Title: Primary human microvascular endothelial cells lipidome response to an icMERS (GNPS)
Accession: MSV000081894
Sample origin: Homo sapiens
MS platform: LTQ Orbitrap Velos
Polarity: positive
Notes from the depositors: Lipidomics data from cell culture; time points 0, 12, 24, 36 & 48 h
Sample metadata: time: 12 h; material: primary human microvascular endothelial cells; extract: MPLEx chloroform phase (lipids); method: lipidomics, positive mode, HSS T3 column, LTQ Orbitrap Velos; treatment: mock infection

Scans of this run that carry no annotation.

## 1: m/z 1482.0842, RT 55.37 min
ions:
  1423.1429: 11
  945.7800: 4
  776.7886: 5
  766.7249: 13
  763.6941: 22
  762.7626: 25
  761.7825: 27
  760.6691: 15
  750.6331: 7
  749.7784: 18
  748.6589: 53
  747.6382: 100
  746.6805: 76
  745.7819: 16
  744.5845: 6
  736.6623: 47
  735.6595: 69
  734.6353: 49
  721.6990: 23
  720.7513: 30
  719.7710: 30
  718.6621: 9
  716.7200: 10

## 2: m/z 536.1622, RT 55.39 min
ions:
  415.0360: 48
  359.0278: 10
  344.9760: 15
  341.0172: 15
  326.9652: 12
  299.0612: 65
  281.0506: 100
  223.0633: 9
  221.0840: 14
  167.0551: 5
  149.0446: 46
  147.0654: 15

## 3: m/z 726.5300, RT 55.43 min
ions:
  708.5782: 39
  707.6022: 8
  366.2784: 53
  365.3048: 100
  364.3175: 71
  363.3419: 22
  362.3177: 30
  361.3504: 19

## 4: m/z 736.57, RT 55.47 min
ions:
  186.0772: 10
  185.0764: 25
  184.0729: 100

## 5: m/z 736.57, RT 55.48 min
ions:
  186.0622: 11
  185.0618: 27
  184.0596: 100

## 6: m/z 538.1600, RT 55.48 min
ions:
  505.1009: 7
  417.0339: 90
  416.0363: 13
  415.0363: 10
  361.0250: 13
  359.0277: 6
  346.9731: 22
  345.9762: 6
  344.9748: 8
  343.0147: 22
  342.0172: 7
  341.0174: 8
  328.9624: 18
  326.9642: 8
  301.0582: 71
  300.0614: 23
  299.0609: 57
  283.0476: 100
  282.0506: 40
  281.0504: 90
  225.0576: 7
  223.0658: 13
  221.0841: 16
  167.0549: 8
  151.0412: 20
  150.0435: 11
  149.0444: 75
  147.0653: 27

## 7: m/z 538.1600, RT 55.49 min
ions:
  521.1190: 100
  505.1300: 39
  283.0546: 9
  281.0854: 6

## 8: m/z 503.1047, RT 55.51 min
ions:
  415.0356: 53
  359.0275: 16
  344.9759: 38
  341.0169: 23
  326.9651: 27
  299.0611: 63
  281.0504: 95
  239.0944: 8
  221.0840: 27
  167.0549: 10
  149.0445: 100
  147.0653: 34

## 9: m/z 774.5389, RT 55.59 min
ions:
  390.2757: 25
  385.2729: 100
  292.2993: 14
  198.0885: 14
  186.0770: 5
  185.0766: 13
  184.0730: 76
  145.1008: 5
  133.1009: 5
  131.0853: 7
  121.1008: 4
  119.0851: 7
  117.0695: 5
  107.0851: 5
  105.0694: 6
  95.0850: 5
  93.0694: 8
  91.0537: 7

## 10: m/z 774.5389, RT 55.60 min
ions:
  756.5607: 15
  390.2783: 100
  385.2727: 31
  184.0324: 5

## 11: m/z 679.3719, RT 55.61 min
ions:
  662.3674: 80
  661.7348: 25
  660.4441: 4
  623.4084: 14
  323.3194: 100
  322.0175: 41
  305.2915: 18

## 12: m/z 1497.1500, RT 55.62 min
ions:
  1438.2191: 13
  945.7914: 7
  944.8005: 6
  920.8452: 5
  919.7991: 6
  918.7771: 4
  777.7189: 6
  776.7324: 16
  775.7487: 14
  774.6954: 6
  763.7000: 41
  762.7072: 100
  761.7282: 96
  760.7467: 45
  751.6974: 5
  750.7152: 12
  749.7057: 16
  748.7052: 5
  737.6585: 35
  736.7004: 91
  735.7267: 98
  734.7077: 44

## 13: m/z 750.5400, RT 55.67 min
ions:
  732.5807: 31
  609.5697: 28
  390.2543: 81
  387.3348: 47
  386.3817: 4
  366.2677: 5
  365.2675: 11
  364.2890: 100
  361.3070: 18

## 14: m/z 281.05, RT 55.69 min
ions:
  265.1687: 4
  263.2260: 42
  235.2658: 4
  207.1467: 100
  206.1340: 64
  205.0217: 28
  170.1507: 9
  151.0085: 16
  150.0525: 13
  127.1308: 15
  126.0978: 4

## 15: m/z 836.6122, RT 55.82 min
ions:
  651.5673: 21
  311.2927: 12
  227.1649: 6
  184.0363: 100

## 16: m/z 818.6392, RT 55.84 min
ions:
  760.6751: 18
  759.6185: 13
  677.5972: 100
  633.6245: 45
  632.7846: 5
  552.3934: 5
  184.0335: 55

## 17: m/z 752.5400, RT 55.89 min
ions:
  735.8129: 6
  734.6429: 65
  611.6008: 27
  392.3026: 56
  391.3245: 100
  390.3262: 62
  389.3414: 26
  388.3147: 31
  387.2820: 15
  368.4190: 8
  366.3038: 31
  365.2985: 62
  364.2975: 53
  363.3043: 16
  362.3206: 24
  361.3138: 14

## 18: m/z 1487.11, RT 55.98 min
ions:
  1444.0837: 5
  1204.1393: 7
  962.7179: 7
  952.8219: 9
  911.4646: 8
  910.7756: 92
  884.7511: 100
  795.6301: 11
  782.6128: 14
  770.6886: 6
  769.6613: 12
  768.7151: 28
  753.1130: 7
  742.9446: 7
  719.6572: 34
  718.7003: 15
  693.5996: 5
  667.3638: 5
  611.6449: 5
  308.1080: 6

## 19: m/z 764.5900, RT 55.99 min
ions:
  187.0807: 11
  186.0771: 45
  185.0765: 42
  184.0728: 100
  124.9994: 9

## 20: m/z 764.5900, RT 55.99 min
ions:
  746.5621: 4
  623.5350: 9
  609.5858: 11
  579.5086: 42
  382.4459: 4
  379.3859: 5
  378.3998: 4
  187.0377: 12
  186.0825: 56
  185.0217: 54
  184.0336: 100

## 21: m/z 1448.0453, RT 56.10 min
ions:
  947.8529: 24
  946.9423: 15
  725.5931: 93
  724.5847: 100
  707.5989: 4
  584.5720: 9
  583.5746: 10
  365.2513: 8
  364.2669: 33
  361.2602: 10

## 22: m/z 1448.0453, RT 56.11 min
ions:
  946.7604: 21
  724.5412: 100
  706.5830: 5
  583.5149: 11
  364.2551: 22
  361.2633: 9

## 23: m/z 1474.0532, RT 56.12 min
ions:
  1246.0718: 5
  946.6522: 17
  889.6128: 7
  836.9097: 8
  768.7780: 18
  750.6489: 100
  724.6385: 57
  720.6879: 8
  706.6947: 12
  609.5629: 7
  381.3585: 5
  364.3084: 26
  361.2708: 9

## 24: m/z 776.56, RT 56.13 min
ions:
  758.6232: 15
  635.6111: 24
  591.5981: 5
  391.2602: 5
  390.2952: 100
  387.3553: 37

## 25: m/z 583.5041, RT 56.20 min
ions:
  565.5367: 22
  527.3774: 100
  509.4859: 5
  491.5323: 7
  471.2719: 7
  285.2168: 6
  279.2739: 49
  269.1921: 10
  203.1669: 4

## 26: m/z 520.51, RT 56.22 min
ions:
  520.5046: 7
  282.2786: 19
  264.2678: 100
  252.2683: 11

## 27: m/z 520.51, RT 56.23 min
ions:
  502.5179: 89
  490.5200: 15
  282.2822: 9
  264.2855: 100
  256.2907: 4

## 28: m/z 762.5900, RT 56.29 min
ions:
  186.0485: 12
  185.0483: 28
  184.0697: 100

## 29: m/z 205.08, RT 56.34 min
ions:
  194.9948: 100
  193.9791: 67
  182.1196: 66
  165.9019: 60
  132.8377: 57
  121.1001: 63
  114.9665: 59
  96.1267: 58

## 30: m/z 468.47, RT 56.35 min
ions:
  468.4676: 100
  450.4639: 53
  408.4205: 62
  338.3754: 41
  329.1702: 30
  313.0094: 27
  268.1423: 20
  170.8820: 26
  134.0434: 24
  125.0556: 22
  107.9512: 23
  103.0030: 21
  97.9358: 24
